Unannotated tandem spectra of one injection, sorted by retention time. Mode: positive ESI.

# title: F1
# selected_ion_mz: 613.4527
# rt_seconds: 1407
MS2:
335.266;100% 337.272;73% 137.130;55% 261.216;55% 333.247;52% 595.457;49% 259.213;48% 81.068;46% 109.106;37% 336.258;35%
123.114;30% 543.388;30% 275.236;27% 596.441;27% 173.131;25% 161.136;24% 321.237;23% 147.116;22% 121.103;20% 233.182;20%
351.243;19% 105.067;19% 352.348;18% 529.435;18% 263.268;18% 67.056;17% 215.142;17% 338.270;16% 297.254;16% 317.253;16%
363.275;16% 539.654;16% 504.390;15%

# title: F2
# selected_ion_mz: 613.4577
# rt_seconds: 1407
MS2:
261.222;100% 335.260;86% 337.270;71% 333.237;50% 595.467;48% 259.213;43% 336.261;35% 596.469;33% 95.082;26% 503.363;26%
109.101;23% 241.205;22% 279.228;21% 334.241;20% 231.208;20% 135.121;19% 299.269;19% 299.202;18% 351.245;18% 321.245;18%
517.428;18% 335.391;17% 81.069;17% 243.196;17% 543.379;17% 111.084;17% 211.179;16% 121.099;15% 247.206;15% 251.188;15%
229.171;15% 299.151;14% 230.188;14%

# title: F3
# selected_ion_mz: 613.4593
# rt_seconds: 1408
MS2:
335.258;100% 261.216;63% 595.468;58% 337.273;54% 333.245;35% 336.260;32% 135.116;31% 133.103;29% 109.100;28% 137.134;28%
596.451;28% 529.382;26% 489.369;25% 259.210;23% 161.132;21% 281.203;21% 173.131;20% 175.147;19% 121.100;18% 91.054;18%
95.084;18% 117.069;18% 119.085;17% 123.136;17% 107.094;16% 539.426;15% 97.102;15% 254.188;15% 387.271;15% 243.214;14%
335.400;14% 363.310;14% 379.313;14% 181.153;14% 255.209;13% 209.152;13%

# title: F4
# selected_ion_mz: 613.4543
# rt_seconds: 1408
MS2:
335.257;100% 337.275;38% 81.069;34% 333.239;28% 595.454;28% 109.099;26% 261.231;20% 489.343;19% 259.203;18% 135.120;17%
349.276;16% 336.264;16% 338.276;15% 423.308;14% 133.104;14% 147.119;14% 503.371;14% 203.169;13% 243.218;13% 596.531;13%
262.228;12% 285.259;12% 596.477;12% 491.384;11% 231.215;11% 97.061;11% 149.134;11% 543.437;11% 415.314;10% 521.419;10%
253.231;10% 324.256;10% 337.365;10% 279.211;9% 533.415;9% 269.187;9%

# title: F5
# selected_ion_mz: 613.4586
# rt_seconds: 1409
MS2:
335.260;100% 333.234;64% 595.473;46% 596.504;39% 333.286;34% 259.212;33% 337.270;33% 241.192;27% 121.099;26% 123.113;25%
261.229;23% 95.089;23% 311.239;22% 109.105;21% 135.119;21% 147.117;21% 339.267;20% 521.439;20% 263.230;20% 539.437;20%
349.287;20% 159.114;19% 336.253;18% 96.084;18% 67.056;18% 526.414;18% 299.263;18% 136.118;17% 378.274;17% 352.283;17%
375.382;17% 490.357;17% 347.242;16% 279.215;16% 83.049;16% 253.189;16%

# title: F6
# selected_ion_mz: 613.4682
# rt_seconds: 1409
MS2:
613.474;100% 335.249;22% 261.225;15% 595.468;14% 337.267;14% 259.202;10% 109.102;8% 123.118;6% 241.195;6% 95.084;6%
161.136;6% 333.242;5% 489.344;5% 595.540;5% 149.130;5% 67.052;5% 231.205;5% 262.223;4% 309.236;4% 521.421;4%
81.068;4% 159.120;4% 347.303;4% 299.202;4% 543.421;4% 79.055;4% 503.381;4% 91.053;3% 260.212;3% 107.083;3%
517.413;3% 163.151;3% 203.182;3% 429.434;3% 539.442;3% 596.552;3%

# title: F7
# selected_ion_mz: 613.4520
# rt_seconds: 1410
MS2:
335.258;100% 595.471;57% 337.270;48% 333.240;44% 123.117;41% 259.211;40% 163.146;32% 261.219;30% 279.217;27% 107.083;24%
336.251;22% 337.331;20% 109.101;20% 596.457;20% 145.108;18% 317.239;18% 417.375;18% 83.083;18% 187.147;18% 231.213;18%
147.118;17% 315.286;16% 171.130;16% 299.195;15% 243.209;15% 173.151;14% 97.060;14% 427.329;14% 95.085;13% 332.214;13%
585.383;13% 91.053;13% 421.325;13% 260.216;13% 241.192;12% 251.202;12%

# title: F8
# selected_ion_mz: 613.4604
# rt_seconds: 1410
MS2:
335.258;100% 337.271;61% 595.476;55% 261.217;47% 259.205;41% 333.243;34% 596.472;31% 119.085;28% 336.256;23% 95.085;22%
175.109;21% 109.103;20% 67.053;19% 233.196;19% 529.373;19% 260.203;17% 260.253;17% 81.068;16% 353.259;16% 123.119;16%
137.132;15% 522.432;15% 143.090;15% 255.230;15% 257.168;15% 97.098;14% 291.245;14% 349.255;14% 422.266;14% 177.189;14%
452.340;14% 235.192;13%

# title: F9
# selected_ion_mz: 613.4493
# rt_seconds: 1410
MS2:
335.256;100% 261.219;49% 595.467;43% 337.271;38% 95.085;35% 259.204;33% 123.116;28% 109.099;25% 333.238;23% 119.083;23%
187.148;22% 334.242;21% 67.057;18% 596.466;18% 269.205;17% 512.368;16% 338.269;16% 147.111;15% 173.127;15% 597.490;15%
336.265;15% 468.933;14% 277.252;14% 309.263;14% 317.247;14% 255.198;13% 529.380;13% 121.104;13% 317.292;13% 329.283;13%
191.147;13% 294.221;12% 433.380;12% 521.431;12% 199.142;12% 321.226;12%

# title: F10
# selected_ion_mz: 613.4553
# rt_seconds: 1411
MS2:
335.254;100% 333.248;57% 261.228;53% 336.259;53% 337.269;51% 595.480;49% 95.085;34% 135.119;29% 147.118;28% 259.206;24%
233.248;20% 69.072;19% 241.199;19% 243.236;17% 163.141;17% 192.179;17% 338.282;16% 107.103;16% 203.225;16% 489.341;16%
179.179;16% 517.381;16% 521.506;16% 382.351;15% 529.415;15% 289.276;15% 393.239;15% 123.116;14% 596.487;14% 247.204;14%
579.449;14% 355.248;14% 521.411;14%

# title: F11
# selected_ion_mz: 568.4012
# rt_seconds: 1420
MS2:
476.361;100% 338.258;86% 119.085;82% 175.144;71% 145.102;60% 121.101;55% 147.116;51% 159.117;50% 197.133;50% 133.100;48%
187.148;44% 209.134;39% 477.361;39% 211.151;38% 157.102;37% 185.129;35% 430.325;35% 173.132;34% 135.115;33% 201.159;32%
171.117;31% 199.145;30% 237.161;28% 109.102;26% 132.093;26% 107.087;26% 183.118;26% 191.141;25% 95.086;23% 81.068;23%
138.105;22% 283.209;21% 93.071;20% 217.159;20% 120.092;20% 223.145;19%

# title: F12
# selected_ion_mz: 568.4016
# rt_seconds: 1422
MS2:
338.260;100% 476.362;90% 119.083;74% 133.102;70% 175.145;65% 145.101;65% 135.115;56% 147.117;53% 157.100;49% 107.084;47%
173.131;46% 339.261;45% 93.068;45% 211.149;44% 171.118;44% 477.363;42% 430.318;42% 159.116;41% 185.131;41% 121.101;39%
105.068;36% 95.085;36% 209.134;35% 109.099;35% 223.149;32% 131.083;30% 197.134;29% 199.147;28% 201.158;26% 120.093;25%
187.145;24% 217.157;23% 146.106;23% 198.134;23% 138.102;23% 195.113;22%

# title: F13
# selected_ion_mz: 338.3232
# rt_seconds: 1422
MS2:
97.101;100% 69.070;92% 83.085;87% 114.090;55% 95.085;52% 71.085;50% 100.076;45% 111.117;45% 121.101;36% 81.069;35%
125.093;34% 135.116;32% 109.100;32% 97.063;28% 149.131;27% 85.100;26% 128.108;25% 107.083;22% 111.081;21% 93.069;19%
142.123;18% 156.139;17% 86.060;17% 139.113;16% 163.149;13% 67.053;12% 72.082;11% 70.072;10% 84.085;9% 254.241;9%
167.140;9% 83.050;8% 137.133;8% 212.198;8% 123.121;8% 303.301;8%

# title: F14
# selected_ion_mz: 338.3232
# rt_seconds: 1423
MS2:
83.084;100% 97.101;85% 69.069;77% 121.100;47% 95.086;46% 81.070;44% 111.116;42% 71.086;42% 135.116;33% 85.101;31%
100.077;31% 128.105;31% 111.079;27% 97.064;26% 114.092;23% 67.054;23% 149.131;23% 125.095;20% 109.100;19% 107.086;18%
142.124;18% 125.133;16% 93.072;15% 139.112;15% 123.119;14% 86.060;13% 98.104;11% 303.301;11% 72.083;11% 163.148;9%
72.042;9% 321.308;9% 79.055;9% 153.127;8% 226.217;8% 151.146;7%

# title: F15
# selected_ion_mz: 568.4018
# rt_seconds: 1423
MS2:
338.261;100% 145.101;67% 476.362;63% 119.086;58% 133.102;53% 175.149;46% 135.117;43% 173.130;42% 147.117;39% 430.321;35%
121.100;32% 185.134;32% 197.133;32% 109.100;30% 159.117;29% 171.115;29% 339.261;29% 95.085;26% 211.146;25% 209.130;25%
217.155;25% 107.084;25% 187.146;24% 138.102;24% 157.102;24% 477.370;24% 143.085;23% 131.086;21% 134.107;21% 81.068;19%
183.118;18% 223.149;17% 201.162;16% 186.140;16% 191.143;15% 93.072;15%

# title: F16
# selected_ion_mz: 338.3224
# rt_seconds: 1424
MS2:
83.085;100% 97.101;79% 69.070;70% 95.086;55% 81.069;49% 100.074;42% 111.116;40% 114.092;38% 85.100;35% 121.101;29%
71.086;28% 135.116;28% 109.100;28% 111.079;24% 149.130;22% 107.085;21% 128.106;19% 125.094;19% 67.054;19% 97.067;16%
142.120;16% 139.109;15% 303.307;14% 86.060;12% 123.115;11% 156.139;10% 93.071;9% 72.082;9% 79.054;9% 184.170;8%
96.088;8% 163.148;8% 86.099;8% 98.103;8% 321.316;8% 177.163;8%

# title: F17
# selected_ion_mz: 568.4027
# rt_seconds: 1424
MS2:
338.257;100% 119.086;78% 476.359;74% 145.102;57% 121.100;57% 147.116;49% 197.130;48% 133.099;43% 135.116;42% 430.324;38%
211.146;38% 175.148;37% 157.100;35% 173.130;34% 159.114;34% 199.145;32% 187.147;32% 95.086;32% 339.262;31% 185.130;30%
109.101;30% 183.115;29% 477.356;28% 209.132;27% 138.102;25% 171.116;25% 93.068;24% 107.086;23% 132.090;23% 105.069;22%
191.141;21% 201.163;21% 223.148;21% 131.084;20% 297.221;19% 158.111;17%

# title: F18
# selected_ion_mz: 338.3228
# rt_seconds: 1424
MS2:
83.084;100% 97.101;79% 69.069;76% 71.086;43% 114.091;43% 100.075;40% 95.085;40% 81.069;40% 111.116;32% 135.116;30%
121.101;29% 97.065;28% 85.100;26% 111.080;24% 67.053;22% 86.060;22% 107.087;21% 128.105;19% 109.101;18% 149.135;17%
93.070;16% 125.097;16% 139.111;13% 85.063;13% 163.148;13% 142.121;12% 79.052;11% 123.114;10% 125.131;10% 321.316;10%
303.301;10% 153.124;8% 156.133;7% 177.164;7% 72.081;6% 96.083;6%

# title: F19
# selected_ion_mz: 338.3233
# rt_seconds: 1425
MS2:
97.101;100% 83.085;97% 69.069;88% 71.085;53% 111.117;45% 135.117;44% 95.085;44% 97.064;43% 111.079;39% 100.076;35%
81.070;35% 114.090;34% 121.101;34% 85.101;30% 109.100;28% 149.131;26% 86.058;21% 128.106;20% 107.086;19% 139.108;17%
67.054;16% 125.095;16% 123.117;15% 142.123;14% 156.134;13% 93.073;13% 98.104;12% 84.085;12% 125.131;12% 163.148;10%
184.163;10% 240.232;9% 110.103;9% 70.071;8% 226.212;7% 177.163;7%

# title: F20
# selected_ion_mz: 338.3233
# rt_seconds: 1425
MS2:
83.084;100% 97.101;88% 69.070;61% 135.115;37% 81.070;37% 95.085;35% 71.086;35% 100.075;34% 114.091;32% 111.118;31%
85.101;28% 121.100;28% 149.131;26% 109.102;26% 97.065;25% 128.106;21% 111.080;19% 123.114;18% 93.069;16% 86.061;15%
125.096;15% 84.087;12% 107.084;12% 142.120;12% 139.113;11% 163.147;10% 98.105;10% 125.132;10% 137.132;9% 70.071;9%
303.298;9% 67.053;9% 156.137;8% 191.184;8% 86.097;7% 113.094;7%

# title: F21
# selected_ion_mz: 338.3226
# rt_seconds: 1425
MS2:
83.085;100% 97.101;98% 69.069;85% 71.084;55% 95.086;47% 114.091;43% 135.115;37% 100.076;36% 81.070;35% 111.115;32%
109.101;30% 121.100;29% 125.096;27% 86.060;25% 97.066;24% 107.084;23% 111.080;23% 149.134;22% 67.054;18% 85.100;18%
128.109;17% 93.071;17% 123.116;12% 72.082;11% 303.306;11% 139.111;11% 321.313;11% 170.153;10% 142.119;9% 98.106;8%
86.097;8% 219.204;8% 83.048;8% 72.044;7% 108.088;7% 84.088;7%

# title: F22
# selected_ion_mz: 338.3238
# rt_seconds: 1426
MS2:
97.101;100% 83.085;93% 69.069;68% 81.069;45% 71.085;45% 95.086;39% 100.076;36% 114.090;35% 97.065;34% 111.117;33%
109.102;28% 135.116;27% 111.081;25% 121.101;25% 85.100;24% 107.085;23% 93.071;20% 149.130;20% 125.097;19% 156.135;18%
142.123;17% 125.131;16% 67.053;16% 128.108;16% 153.127;13% 86.059;12% 137.131;12% 123.118;12% 163.147;11% 84.088;10%
139.111;10% 303.298;9% 83.048;8% 98.101;8% 151.141;7% 205.195;7%

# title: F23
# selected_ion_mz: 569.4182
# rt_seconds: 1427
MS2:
338.260;100% 476.364;60% 119.087;50% 145.102;48% 209.131;47% 133.100;45% 430.316;44% 197.129;39% 185.132;38% 135.115;38%
121.101;38% 339.261;36% 157.101;31% 175.147;31% 95.085;30% 146.106;30% 159.119;29% 123.080;28% 120.091;26% 211.146;26%
191.144;25% 134.106;25% 173.131;24% 199.148;24% 105.068;23% 143.084;23% 93.070;22% 183.114;22% 201.166;22% 138.104;20%
147.116;20% 223.145;19% 171.118;19% 107.086;19% 213.164;19% 187.145;19%

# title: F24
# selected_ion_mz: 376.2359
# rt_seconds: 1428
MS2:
302.190;100% 292.202;52% 293.179;48% 303.171;30% 293.242;28% 209.129;27% 105.069;27% 218.118;27% 210.135;26% 155.065;25%

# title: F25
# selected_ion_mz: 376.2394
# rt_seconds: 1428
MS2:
302.186;100% 293.185;33% 209.128;32% 125.134;31% 292.207;31% 294.208;29% 121.078;25% 210.132;24%

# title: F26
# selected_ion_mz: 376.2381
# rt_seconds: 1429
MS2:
302.185;100% 209.126;60% 293.221;56% 292.202;47%

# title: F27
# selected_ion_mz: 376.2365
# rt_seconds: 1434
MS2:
292.201;100% 293.187;82% 302.192;77% 209.129;57% 292.267;45% 109.106;38%

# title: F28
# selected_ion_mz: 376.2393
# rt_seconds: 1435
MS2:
293.192;100% 302.184;90% 292.206;83% 209.127;56% 303.184;46%

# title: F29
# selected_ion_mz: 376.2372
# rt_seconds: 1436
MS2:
302.184;100% 292.204;71% 293.170;38% 209.134;27%

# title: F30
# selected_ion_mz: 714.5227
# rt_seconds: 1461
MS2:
534.481;100% 696.531;68% 516.475;54% 535.491;39% 262.249;34% 697.546;26% 517.482;21% 504.471;14% 518.523;12% 698.548;10%
263.242;8% 280.230;6% 272.266;6% 536.527;6% 233.250;5%

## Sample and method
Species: Eremophila elderi
MS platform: micrOTOF-Q II
Preparation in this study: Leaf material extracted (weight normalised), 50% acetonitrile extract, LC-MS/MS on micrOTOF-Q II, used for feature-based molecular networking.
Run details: phylogenetic clade: h12; setting: eremean; material: leaf extract
Title: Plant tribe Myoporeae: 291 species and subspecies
